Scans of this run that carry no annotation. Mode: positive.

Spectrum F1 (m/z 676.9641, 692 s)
(115.078 : 527) | (117.095 : 859) | (133.090 : 512) |
(175.137 : 561) | (177.118 : 504) | (380.243 : 375) |
(391.229 : 341) | (425.266 : 370) | (439.281 : 493) |
(447.287 : 449) | (460.297 : 464) | (461.297 : 354) |
(467.310 : 419) | (468.306 : 470) | (505.336 : 457) |
(519.335 : 453) | (548.359 : 349) | (584.382 : 394) |
(621.412 : 457) | (642.434 : 409) | (671.948 : 415) |
(674.193 : 476) | (674.446 : 760) | (674.699 : 999) |
(674.958 : 819) | (675.196 : 379) | (675.446 : 665) |
(676.964 : 610)

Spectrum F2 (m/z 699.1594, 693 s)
(99.085 : 262) | (115.079 : 316) | (117.097 : 877) |
(157.126 : 346) | (175.137 : 548) | (186.129 : 311) |
(226.957 : 252) | (233.177 : 460) | (313.202 : 320) |
(331.211 : 268) | (351.229 : 260) | (371.242 : 266) |
(380.248 : 554) | (389.254 : 718) | (409.270 : 706) |
(438.294 : 840) | (438.795 : 314) | (447.293 : 999) |
(467.312 : 692) | (467.812 : 294) | (496.333 : 548) |
(505.335 : 889) | (525.356 : 606) | (525.858 : 259) |
(554.376 : 410) | (563.380 : 790) | (621.419 : 740) |
(679.460 : 949)

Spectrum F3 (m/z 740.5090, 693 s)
(99.084 : 36) | (117.098 : 50) | (175.139 : 44) |
(380.250 : 36) | (389.254 : 37) | (402.263 : 44) |
(409.268 : 59) | (431.287 : 34) | (433.276 : 35) |
(438.291 : 55) | (438.794 : 33) | (447.295 : 65) |
(460.304 : 57) | (467.312 : 48) | (489.320 : 44) |
(491.320 : 36) | (496.332 : 51) | (505.335 : 35) |
(518.345 : 62) | (518.848 : 36) | (525.353 : 35) |
(607.400 : 38) | (665.441 : 35) | (679.463 : 66) |
(720.830 : 38) | (721.161 : 42) | (737.499 : 70) |
(740.510 : 999)

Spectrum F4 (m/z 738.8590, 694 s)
(117.096 : 600) | (175.136 : 437) | (402.265 : 617) |
(409.264 : 546) | (431.283 : 617) | (433.278 : 552) |
(438.291 : 634) | (447.297 : 751) | (460.301 : 460) |
(489.323 : 674) | (491.322 : 481) | (496.334 : 498) |
(505.335 : 482) | (518.346 : 431) | (549.364 : 472) |
(554.373 : 424) | (563.373 : 421) | (621.420 : 533) |
(665.455 : 439) | (679.463 : 422) | (723.484 : 536) |
(735.500 : 578) | (735.836 : 999) | (736.166 : 448) |
(736.469 : 453) | (736.745 : 524) | (736.986 : 772) |
(737.242 : 477)

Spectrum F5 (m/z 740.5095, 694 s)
(117.096 : 62) | (175.137 : 42) | (373.240 : 34) |
(380.249 : 32) | (389.253 : 38) | (402.262 : 40) |
(409.269 : 47) | (431.283 : 51) | (433.277 : 33) |
(438.291 : 69) | (447.294 : 45) | (460.304 : 57) |
(460.803 : 33) | (467.309 : 51) | (489.328 : 60) |
(491.320 : 33) | (496.332 : 51) | (505.338 : 52) |
(518.344 : 43) | (518.848 : 36) | (525.355 : 37) |
(547.366 : 45) | (621.415 : 37) | (665.447 : 38) |
(679.460 : 36) | (723.490 : 35) | (737.500 : 51) |
(740.509 : 999)

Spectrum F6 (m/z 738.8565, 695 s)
(117.096 : 654) | (175.138 : 928) | (380.248 : 539) |
(389.253 : 574) | (402.260 : 753) | (409.271 : 999) |
(433.279 : 794) | (438.291 : 604) | (447.297 : 822) |
(460.302 : 899) | (467.309 : 850) | (489.322 : 678) |
(489.827 : 597) | (491.319 : 551) | (496.330 : 834) |
(505.340 : 627) | (518.347 : 563) | (525.353 : 812) |
(549.358 : 572) | (576.387 : 563) | (665.444 : 757) |
(679.462 : 665) | (723.484 : 674) | (735.452 : 652) |
(735.501 : 937) | (736.487 : 658) | (736.747 : 593) |
(736.990 : 744)

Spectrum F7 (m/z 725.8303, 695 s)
(87.050 : 59) | (117.096 : 65) | (175.136 : 44) |
(351.228 : 47) | (380.250 : 66) | (389.252 : 70) |
(409.270 : 82) | (438.292 : 98) | (438.791 : 42) |
(447.292 : 65) | (467.309 : 105) | (467.812 : 52) |
(496.329 : 85) | (496.831 : 56) | (505.339 : 65) |
(525.353 : 70) | (525.857 : 43) | (554.372 : 44) |
(563.376 : 60) | (583.397 : 38) | (621.416 : 81) |
(679.459 : 84) | (706.151 : 344) | (706.484 : 351) |
(706.820 : 233) | (707.149 : 97) | (722.481 : 66) |
(725.833 : 999)

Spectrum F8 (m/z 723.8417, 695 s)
(87.050 : 103) | (117.096 : 150) | (175.137 : 108) |
(380.249 : 70) | (389.254 : 136) | (409.270 : 131) |
(438.290 : 133) | (438.793 : 88) | (447.293 : 142) |
(467.310 : 102) | (496.333 : 111) | (505.336 : 141) |
(525.856 : 65) | (554.370 : 73) | (554.873 : 73) |
(563.379 : 114) | (621.420 : 101) | (679.466 : 119) |
(706.149 : 294) | (706.487 : 335) | (706.819 : 134) |
(720.825 : 789) | (721.161 : 999) | (721.496 : 662) |
(721.829 : 236) | (721.975 : 82) | (722.162 : 116) |
(722.228 : 104)

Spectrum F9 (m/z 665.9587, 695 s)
(87.050 : 259) | (117.097 : 307) | (158.971 : 183) |
(226.953 : 633) | (388.243 : 183) | (389.252 : 178) |
(403.250 : 190) | (417.269 : 203) | (438.292 : 310) |
(446.285 : 224) | (447.293 : 238) | (467.307 : 426) |
(475.317 : 218) | (475.816 : 199) | (483.312 : 186) |
(496.332 : 280) | (525.343 : 301) | (545.369 : 186) |
(547.368 : 193) | (554.376 : 271) | (583.395 : 247) |
(620.414 : 187) | (663.440 : 572) | (663.693 : 518) |
(663.944 : 443) | (664.193 : 264) | (665.957 : 999)

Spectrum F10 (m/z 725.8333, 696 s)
(87.050 : 41) | (117.096 : 78) | (157.127 : 35) |
(175.138 : 43) | (186.128 : 41) | (380.248 : 78) |
(389.254 : 63) | (409.270 : 92) | (409.774 : 39) |
(438.289 : 106) | (438.794 : 61) | (447.293 : 79) |
(467.313 : 78) | (496.332 : 66) | (496.835 : 48) |
(505.336 : 60) | (525.352 : 75) | (525.854 : 33) |
(554.375 : 53) | (563.372 : 73) | (583.395 : 44) |
(621.418 : 67) | (679.459 : 68) | (706.151 : 193) |
(706.485 : 172) | (706.822 : 99) | (707.155 : 46) |
(725.833 : 999)

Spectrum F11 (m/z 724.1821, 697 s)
(87.050 : 161) | (117.096 : 271) | (175.136 : 227) |
(233.179 : 166) | (380.250 : 253) | (389.253 : 322) |
(409.269 : 334) | (409.772 : 163) | (438.292 : 354) |
(447.294 : 379) | (467.310 : 405) | (467.813 : 222) |
(496.329 : 291) | (496.833 : 193) | (505.336 : 359) |
(525.352 : 193) | (525.855 : 174) | (554.374 : 171) |
(563.377 : 262) | (621.418 : 270) | (679.459 : 328) |
(706.153 : 551) | (706.487 : 539) | (706.820 : 274) |
(720.826 : 692) | (721.163 : 999) | (721.495 : 585) |
(721.829 : 299)

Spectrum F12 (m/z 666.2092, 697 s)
(87.050 : 118) | (117.096 : 154) | (175.137 : 148) |
(226.954 : 407) | (380.249 : 135) | (417.271 : 125) |
(438.288 : 239) | (446.286 : 153) | (447.299 : 163) |
(467.307 : 116) | (496.330 : 228) | (496.837 : 207) |
(497.327 : 194) | (504.333 : 138) | (525.354 : 175) |
(533.348 : 121) | (540.358 : 132) | (554.375 : 159) |
(563.364 : 122) | (591.897 : 117) | (612.417 : 147) |
(637.409 : 121) | (663.440 : 259) | (663.693 : 301) |
(663.949 : 262) | (664.201 : 154) | (664.443 : 219) |
(666.207 : 999)

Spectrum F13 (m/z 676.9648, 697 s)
(99.087 : 502) | (117.097 : 543) | (157.126 : 283) |
(175.138 : 484) | (177.115 : 307) | (351.231 : 292) |
(352.222 : 264) | (389.242 : 369) | (410.255 : 274) |
(447.288 : 398) | (453.298 : 394) | (467.316 : 364) |
(468.307 : 452) | (482.317 : 473) | (496.328 : 330) |
(504.325 : 314) | (511.339 : 289) | (525.355 : 330) |
(540.353 : 305) | (554.371 : 258) | (555.361 : 357) |
(556.358 : 344) | (584.388 : 262) | (656.442 : 375) |
(674.190 : 260) | (674.696 : 289) | (675.207 : 269) |
(675.455 : 999)

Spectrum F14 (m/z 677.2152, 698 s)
(117.097 : 528) | (144.082 : 329) | (177.117 : 357) |
(381.238 : 389) | (389.260 : 332) | (409.265 : 425) |
(424.270 : 384) | (439.280 : 542) | (447.294 : 423) |
(454.281 : 448) | (461.290 : 332) | (468.296 : 411) |
(490.314 : 469) | (496.332 : 700) | (511.338 : 448) |
(526.343 : 435) | (540.365 : 389) | (548.357 : 398) |
(549.358 : 375) | (554.373 : 334) | (555.364 : 345) |
(562.876 : 348) | (563.372 : 423) | (612.406 : 361) |
(621.412 : 419) | (656.947 : 359) | (675.450 : 999) |
(677.210 : 535)

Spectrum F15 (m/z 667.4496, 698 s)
(87.051 : 48) | (117.095 : 63) | (133.092 : 59) |
(158.967 : 70) | (175.139 : 53) | (226.955 : 115) |
(389.256 : 48) | (409.270 : 100) | (410.263 : 65) |
(438.288 : 89) | (438.789 : 45) | (439.276 : 52) |
(447.297 : 72) | (461.288 : 59) | (467.308 : 99) |
(482.316 : 50) | (496.331 : 77) | (497.323 : 52) |
(504.331 : 77) | (525.854 : 52) | (526.348 : 45) |
(533.354 : 51) | (583.895 : 50) | (591.400 : 55) |
(612.415 : 48) | (613.405 : 51) | (620.411 : 87) |
(667.449 : 999)

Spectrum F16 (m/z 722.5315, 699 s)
(117.096 : 529) | (175.138 : 521) | (233.179 : 378) |
(313.202 : 272) | (351.228 : 391) | (371.243 : 370) |
(380.249 : 561) | (380.754 : 277) | (389.252 : 705) |
(409.271 : 928) | (409.770 : 394) | (429.285 : 269) |
(438.290 : 999) | (438.790 : 497) | (447.294 : 868) |
(467.313 : 969) | (467.814 : 539) | (496.331 : 948) |
(496.834 : 404) | (505.336 : 730) | (525.354 : 605) |
(525.852 : 408) | (554.372 : 450) | (563.378 : 506) |
(583.393 : 289) | (621.418 : 669) | (679.463 : 834) |
(720.829 : 678)

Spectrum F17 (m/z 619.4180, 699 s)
(186.129 : 56) | (313.201 : 48) | (409.777 : 62) |
(467.317 : 50) | (490.301 : 46) | (496.328 : 67) |
(519.343 : 61) | (554.373 : 57) | (554.869 : 45) |
(573.360 : 48) | (612.422 : 49) | (617.411 : 185) |
(617.905 : 97) | (619.415 : 999)

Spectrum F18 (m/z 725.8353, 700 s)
(117.096 : 41) | (175.138 : 36) | (186.128 : 38) |
(351.228 : 29) | (380.247 : 47) | (389.254 : 57) |
(409.270 : 67) | (409.773 : 28) | (438.293 : 92) |
(438.793 : 45) | (447.296 : 79) | (467.311 : 71) |
(467.813 : 46) | (496.333 : 64) | (496.838 : 43) |
(505.337 : 48) | (525.354 : 54) | (525.859 : 40) |
(554.376 : 53) | (554.878 : 33) | (563.377 : 46) |
(583.396 : 31) | (621.420 : 48) | (679.464 : 60) |
(706.151 : 32) | (706.485 : 37) | (706.824 : 26) |
(725.835 : 999)

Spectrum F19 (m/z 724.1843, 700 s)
(117.096 : 693) | (157.127 : 327) | (175.138 : 556) |
(186.129 : 404) | (233.178 : 420) | (313.202 : 322) |
(351.230 : 347) | (380.250 : 565) | (389.253 : 745) |
(409.272 : 756) | (438.292 : 864) | (438.792 : 422) |
(447.295 : 999) | (467.312 : 947) | (467.815 : 463) |
(496.334 : 875) | (496.835 : 493) | (505.336 : 716) |
(525.353 : 619) | (554.371 : 480) | (563.376 : 799) |
(583.396 : 396) | (621.420 : 734) | (679.459 : 793) |
(680.465 : 354) | (706.485 : 330) | (721.161 : 471) |
(721.500 : 326)

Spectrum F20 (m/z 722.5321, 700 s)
(117.096 : 559) | (175.137 : 421) | (186.129 : 379) |
(233.178 : 263) | (351.228 : 300) | (371.244 : 280) |
(380.247 : 593) | (389.254 : 693) | (409.271 : 773) |
(409.771 : 327) | (438.291 : 999) | (438.794 : 519) |
(447.295 : 837) | (448.299 : 256) | (467.313 : 904) |
(467.816 : 516) | (496.332 : 837) | (496.834 : 491) |
(505.336 : 726) | (525.355 : 655) | (525.856 : 311) |
(554.376 : 432) | (554.877 : 271) | (563.379 : 517) |
(583.395 : 310) | (612.418 : 272) | (621.418 : 611) |
(679.463 : 724)

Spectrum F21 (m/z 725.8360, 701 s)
(117.096 : 42) | (175.138 : 30) | (186.129 : 36) |
(313.203 : 27) | (351.230 : 24) | (371.243 : 24) |
(380.250 : 43) | (389.255 : 59) | (409.272 : 79) |
(409.773 : 33) | (438.292 : 91) | (438.792 : 43) |
(447.296 : 77) | (467.313 : 92) | (467.814 : 41) |
(496.333 : 79) | (496.836 : 41) | (505.338 : 55) |
(525.353 : 55) | (525.855 : 35) | (554.378 : 36) |
(554.878 : 35) | (563.382 : 48) | (583.397 : 29) |
(621.420 : 58) | (679.466 : 68) | (680.465 : 25) |
(725.836 : 999)

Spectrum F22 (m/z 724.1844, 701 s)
(117.097 : 614) | (175.138 : 744) | (186.129 : 481) |
(233.179 : 378) | (313.205 : 360) | (351.230 : 383) |
(380.249 : 640) | (389.254 : 823) | (409.271 : 812) |
(409.775 : 344) | (438.292 : 999) | (438.794 : 467) |
(447.296 : 961) | (467.312 : 999) | (467.815 : 534) |
(496.332 : 938) | (496.835 : 521) | (505.339 : 823) |
(525.355 : 698) | (525.857 : 397) | (554.376 : 556) |
(554.876 : 343) | (563.380 : 735) | (583.395 : 362) |
(612.420 : 313) | (621.422 : 817) | (679.463 : 950) |
(680.468 : 347)

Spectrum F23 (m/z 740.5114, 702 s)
(117.096 : 37) | (373.243 : 33) | (380.248 : 36) |
(389.253 : 29) | (402.262 : 36) | (409.273 : 31) |
(431.284 : 57) | (433.281 : 27) | (438.292 : 43) |
(447.296 : 36) | (460.306 : 44) | (460.806 : 25) |
(467.312 : 31) | (467.818 : 26) | (489.324 : 43) |
(491.323 : 30) | (496.331 : 38) | (505.336 : 34) |
(518.348 : 36) | (518.847 : 26) | (525.357 : 30) |
(547.367 : 34) | (621.422 : 27) | (665.447 : 27) |
(679.459 : 26) | (723.490 : 36) | (737.503 : 52) |
(740.512 : 999)

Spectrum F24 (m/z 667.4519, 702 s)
(87.051 : 55) | (117.096 : 75) | (175.137 : 69) |
(226.956 : 113) | (380.250 : 57) | (389.258 : 62) |
(409.270 : 94) | (431.785 : 42) | (438.294 : 100) |
(447.294 : 80) | (467.313 : 57) | (467.812 : 45) |
(496.339 : 74) | (498.314 : 41) | (518.345 : 58) |
(525.356 : 85) | (525.857 : 58) | (526.343 : 53) |
(533.351 : 59) | (547.369 : 51) | (554.373 : 70) |
(554.878 : 45) | (583.402 : 45) | (612.411 : 48) |
(612.930 : 54) | (641.935 : 43) | (649.442 : 41) |
(667.450 : 999)

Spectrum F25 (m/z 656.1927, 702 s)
(117.097 : 32) | (133.091 : 47) | (197.119 : 29) |
(395.253 : 31) | (402.264 : 38) | (405.249 : 34) |
(417.268 : 48) | (419.264 : 29) | (424.284 : 49) |
(431.280 : 39) | (432.273 : 30) | (438.296 : 33) |
(447.290 : 46) | (453.299 : 44) | (461.301 : 31) |
(467.311 : 38) | (468.309 : 38) | (475.311 : 44) |
(505.336 : 38) | (511.341 : 39) | (540.357 : 45) |
(548.375 : 29) | (554.377 : 41) | (569.382 : 36) |
(583.395 : 39) | (652.684 : 34) | (654.426 : 37) |
(656.194 : 999)

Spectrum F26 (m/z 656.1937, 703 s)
(115.080 : 38) | (226.957 : 60) | (359.224 : 35) |
(380.250 : 54) | (381.241 : 36) | (389.249 : 34) |
(395.253 : 51) | (405.253 : 34) | (410.262 : 35) |
(431.282 : 43) | (447.292 : 46) | (453.292 : 45) |
(467.311 : 53) | (468.301 : 36) | (475.312 : 62) |
(496.328 : 37) | (497.320 : 41) | (504.331 : 50) |
(525.347 : 39) | (540.360 : 35) | (555.366 : 45) |
(563.372 : 49) | (591.388 : 37) | (598.389 : 35) |
(620.920 : 37) | (652.946 : 37) | (654.430 : 46) |
(656.191 : 999)

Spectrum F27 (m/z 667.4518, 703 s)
(117.096 : 73) | (226.956 : 189) | (389.253 : 58) |
(409.272 : 115) | (409.772 : 49) | (418.258 : 51) |
(431.286 : 53) | (438.289 : 101) | (438.797 : 59) |
(446.286 : 54) | (447.289 : 77) | (467.310 : 66) |
(467.814 : 70) | (496.327 : 114) | (496.834 : 52) |
(497.330 : 49) | (504.330 : 53) | (505.328 : 50) |
(518.341 : 51) | (525.349 : 62) | (525.861 : 49) |
(554.372 : 62) | (554.878 : 54) | (556.361 : 51) |
(583.397 : 60) | (583.893 : 51) | (621.420 : 67) |
(667.448 : 999)

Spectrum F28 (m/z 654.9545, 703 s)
(117.096 : 880) | (158.969 : 717) | (175.139 : 544) |
(226.956 : 678) | (388.246 : 526) | (389.253 : 461) |
(402.262 : 553) | (424.276 : 740) | (431.283 : 464) |
(438.297 : 476) | (439.286 : 553) | (447.302 : 580) |
(453.297 : 898) | (460.307 : 535) | (468.296 : 452) |
(482.319 : 746) | (482.812 : 494) | (496.330 : 550) |
(504.333 : 583) | (511.332 : 606) | (525.350 : 529) |
(540.361 : 999) | (569.883 : 598) | (584.392 : 485) |
(651.433 : 497) | (652.190 : 514) | (652.435 : 538) |
(652.684 : 746)

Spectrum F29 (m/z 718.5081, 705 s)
(99.086 : 374) | (117.096 : 844) | (175.138 : 677) |
(186.128 : 352) | (233.179 : 456) | (313.201 : 269) |
(351.227 : 340) | (371.245 : 334) | (380.248 : 485) |
(389.253 : 640) | (409.270 : 775) | (409.771 : 371) |
(438.292 : 890) | (447.294 : 999) | (467.312 : 695) |
(467.815 : 393) | (496.334 : 682) | (496.839 : 289) |
(505.337 : 776) | (525.353 : 531) | (525.855 : 272) |
(554.374 : 494) | (563.378 : 792) | (583.393 : 280) |
(621.419 : 781) | (679.462 : 794) | (714.977 : 591) |
(715.228 : 418)

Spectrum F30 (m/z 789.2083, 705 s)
(117.096 : 37) | (157.125 : 41) | (175.138 : 41) |
(226.958 : 26) | (359.222 : 27) | (409.270 : 42) |
(409.773 : 27) | (417.265 : 36) | (438.290 : 36) |
(446.291 : 28) | (447.294 : 41) | (467.312 : 35) |
(475.312 : 42) | (496.335 : 44) | (504.331 : 45) |
(505.331 : 25) | (533.351 : 32) | (540.360 : 27) |
(563.376 : 28) | (620.411 : 30) | (621.418 : 27) |
(725.498 : 28) | (725.835 : 28) | (737.501 : 34) |
(740.177 : 42) | (740.515 : 33) | (786.019 : 32) |
(789.209 : 999)

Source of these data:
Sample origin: Mus musculus
Instrument: impact
Run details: latitude and longitude as deposited: 32.84 N, 117.26 W; health: Chagas disease (infected); material: feces; infection phase: pre; extract: 50% methanol; time: day 0 post-infection; treatment: Trypanosoma cruzi infection (CL+Luc); method: LC-MS C18 positive ESI, maXis Impact
